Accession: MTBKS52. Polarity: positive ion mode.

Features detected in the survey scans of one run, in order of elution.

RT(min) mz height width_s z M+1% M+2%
5.78 1128.255 1.5e1 5 - - -
5.79 989.167 1.6e1 3 - - -
5.80 579.096 8.2e1 6 - - -
5.81 102.018 1.8e1 7 - - -
5.82 1124.497 3.0e1 6 - - -
5.82 873.631 2.5e1 5 - - -
5.83 219.098 2.6e1 3 - - -
5.83 745.139 2.4e1 3 - - -
5.84 141.960 3.9e1 19 - - -
5.84 1125.982 2.4e1 4 - - -
5.86 982.666 4.5e1 5 - - -
5.86 210.016 2.3e1 3 - - -
5.86 111.988 2.3e1 16 - - -
5.87 113.967 7.1e1 81 - - -
5.89 1571.175 1.5e1 4 - - -
5.89 237.948 4.4e1 2 - - -
5.89 776.162 2.0e1 3 - - -
5.93 527.126 3.4e1 5 - - -
5.93 112.020 2.1e1 15 - - -
5.94 1477.106 1.9e1 5 - - -
5.95 717.152 5.1e1 2 - - -
5.96 930.364 3.1e1 3 - - -
5.97 659.135 2.0e1 5 - - -
5.97 1138.514 1.8e1 4 - - -
5.98 687.138 7.5e1 4 - - -
5.99 685.127 4.9e1 5 - - -
6.00 741.142 7.7e1 4 - - -
6.03 110.025 1.6e1 7 - - -
6.05 469.084 6.6e1 4 - - -
6.05 631.114 5.3e1 3 - - -
6.05 807.283 5.8e1 3 - - -
6.05 111.024 3.7e1 4 - - -
6.05 141.963 3.6e1 5 - - -
6.07 130.014 1.9e1 16 - - -
6.09 112.018 3.2e1 14 - - -
6.09 527.113 2.8e1 4 - - -
6.10 331.065 4.3e1 8 - - -
6.10 671.152 4.1e1 5 - - -
6.10 828.192 1.7e1 5 - - -
6.12 111.985 2.3e1 10 - - -
6.13 629.088 6.8e1 4 - - -
6.15 817.159 3.2e1 4 - - -
6.16 130.009 1.8e1 8 - - -
6.16 169.976 1.5e1 7 - - -
6.19 111.988 2.0e1 5 - - -
6.20 154.987 1.4e1 5 - - -
6.21 186.954 3.8e1 30 - - -
6.21 442.237 2.7e1 4 - - -
6.22 479.115 2.2e1 4 - - -
6.22 158.004 3.7e1 38 - - -
6.22 478.116 2.0e1 5 - - -
6.23 661.235 2.6e1 3 - - -
6.24 342.294 6.9e1 3 - - -
6.24 115.078 4.2e1 3 - - -
6.24 660.135 2.1e1 3 - - -
6.25 1461.099 2.1e1 5 - - -
6.25 130.013 1.7e1 4 - - -
6.27 102.020 2.1e1 8 - - -
6.27 111.989 2.0e1 5 - - -
6.27 316.150 3.7e1 4 - - -
6.28 130.970 5.9e1 22 - - -
6.28 509.104 3.4e1 4 - - -
6.29 527.122 2.0e1 4 - - -
6.29 100.513 1.6e1 10 - - -
6.29 691.146 1.5e1 2 - - -
6.30 690.156 4.0e1 4 - - -
6.30 110.022 1.8e1 19 - - -
6.31 113.970 5.6e1 5 - - -
6.32 430.101 3.5e1 3 1 43 -
6.33 714.230 4.4e1 3 - - -
6.33 301.240 5.4e1 3 - - -
6.33 613.124 2.4e1 5 - - -
6.33 670.149 2.4e1 4 - - -
6.34 481.282 7.0e1 4 1 32 -
6.34 457.085 5.1e1 4 - - -
6.34 463.270 2.4e1 2 - - -
6.35 1463.725 2.5e1 6 - - -
6.36 669.129 5.5e1 4 - - -
6.36 458.104 1.5e1 4 - - -
6.37 447.191 6.5e1 4 - - -
6.37 478.117 5.5e1 4 - - -
6.37 169.979 1.6e1 3 - - -
6.39 186.952 3.2e1 6 - - -
6.40 255.201 4.5e1 5 - - -
6.41 600.293 3.0e1 3 - - -
6.41 605.242 2.8e1 3 - - -
6.41 159.964 1.5e1 7 - - -
6.41 112.960 1.4e1 4 - - -
6.42 547.257 6.7e1 5 - - -
6.42 281.215 4.7e1 4 - - -
6.43 115.970 1.5e1 6 - - -
6.44 195.136 3.4e1 4 - - -
6.46 130.012 1.4e1 4 - - -
6.47 669.133 3.7e1 5 - - -
6.47 405.094 2.5e1 5 - - -
6.49 893.389 1.5e1 5 - - -
6.50 111.986 2.4e1 18 - - -
6.51 141.959 3.9e1 11 - - -
6.51 186.955 3.3e1 4 - - -
6.53 102.018 1.9e1 9 - - -
6.56 699.141 6.7e1 3 - - -
6.56 130.013 2.6e1 3 - - -
6.59 186.954 4.1e1 6 - - -
6.60 115.968 1.8e1 11 - - -
6.60 128.954 5.9e1 58 - - -
6.61 315.215 4.9e1 4 - - -
6.61 111.986 1.9e1 3 - - -
6.63 549.265 7.6e1 4 - - -
6.63 764.339 2.9e1 4 - - -
6.63 769.305 2.1e1 3 - - -
6.64 800.224 3.3e1 4 - - -
6.65 301.237 2.7e1 4 - - -
6.65 184.977 1.6e1 4 - - -
6.67 141.961 3.6e1 6 - - -
6.67 100.513 1.7e1 24 - - -
6.69 130.972 5.0e1 5 - - -
6.71 158.002 3.3e1 10 - - -
6.71 186.954 4.5e1 12 - - -
6.73 115.964 1.9e1 5 - - -
6.73 112.017 1.8e1 4 - - -
6.73 171.993 1.6e1 8 - - -
6.77 158.003 3.4e1 18 - - -
6.78 110.021 2.0e1 6 - - -
6.79 141.963 3.3e1 7 - - -
6.80 130.008 1.8e1 7 - - -
6.81 285.159 8.1e1 5 - - -
6.82 102.018 2.0e1 7 - - -
6.85 141.960 4.1e1 13 - - -
6.89 186.957 4.0e1 7 - - -
6.90 130.969 6.3e1 35 - - -
6.91 128.951 4.9e1 8 - - -
6.93 115.969 1.7e1 14 - - -
6.94 130.014 1.5e1 4 - - -
6.99 1461.658 3.0e1 5 - - -
7.00 115.967 1.7e1 9 - - -
7.00 130.007 1.4e1 3 - - -
7.03 128.954 5.8e1 31 - - -
7.04 1461.931 1.9e1 4 - - -
7.04 171.992 1.7e1 4 - - -
7.05 100.510 2.0e1 6 - - -
7.05 169.977 1.5e1 10 - - -
7.06 130.970 6.8e1 11 - - -
7.06 158.005 2.7e1 5 - - -
7.07 330.058 3.2e1 3 - - -
7.07 139.988 1.5e1 6 - - -
7.09 714.010 4.3e1 4 - - -
7.10 549.105 3.5e1 4 - - -
7.10 112.018 2.6e1 5 - - -
7.10 102.020 1.8e1 11 - - -
7.12 186.954 3.2e1 6 - - -
7.12 645.253 2.1e1 3 - - -
7.14 374.276 6.6e1 5 - - -
7.15 277.199 4.3e1 3 - - -
7.15 1096.410 1.9e1 3 - - -
7.15 257.182 8.3e1 3 1 27 -
7.15 367.168 8.1e1 3 - - -
7.15 603.376 7.5e1 5 - - -
7.15 346.242 6.9e1 6 - - -
7.15 506.316 4.4e1 4 - - -
7.15 692.309 4.1e1 3 - - -
7.15 719.300 2.6e1 4 - - -
7.15 107.089 2.2e1 5 - - -
7.16 177.124 6.8e1 4 1 16 -
7.16 621.383 6.6e1 3 1 48 -
7.16 235.163 6.1e1 5 1 20 -
7.16 585.369 5.9e1 4 - - -
7.16 1092.410 4.5e1 2 - - -
7.16 265.208 3.1e1 3 - - -
7.16 1094.432 2.7e1 4 - - -
7.17 213.143 7.2e1 5 - - -
7.17 159.116 7.2e1 5 - - -
7.17 708.322 7.1e1 4 - - -
7.17 374.270 7.1e1 6 - - -
7.17 716.318 6.4e1 4 - - -
7.17 133.104 5.3e1 4 - - -
7.17 604.387 3.2e1 3 - - -
7.17 239.171 2.8e1 4 - - -
7.17 121.103 1.7e1 5 - - -
7.17 595.250 1.5e1 5 - - -
7.18 360.258 5.9e1 4 - - -
7.18 387.125 3.6e1 5 - - -
7.18 135.116 3.6e1 5 - - -
7.19 281.086 2.5e1 5 - - -
7.20 557.126 4.3e1 6 - - -
7.20 186.959 2.8e1 4 - - -
7.20 154.994 1.6e1 6 - - -
7.23 141.960 3.3e1 3 - - -
7.25 111.990 2.0e1 4 - - -
7.26 112.021 3.1e1 13 - - -
7.30 186.958 3.6e1 6 - - -
7.30 130.012 1.7e1 10 - - -
7.31 549.090 2.3e1 3 - - -
7.31 115.973 1.4e1 3 - - -
7.31 171.992 1.4e1 5 - - -
7.32 139.992 1.5e1 16 - - -
7.34 110.022 2.4e1 14 - - -
7.34 114.970 1.4e1 4 - - -
7.35 111.022 7.3e1 24 - - -
7.35 169.976 1.6e1 6 - - -
7.35 171.995 1.6e1 5 - - -
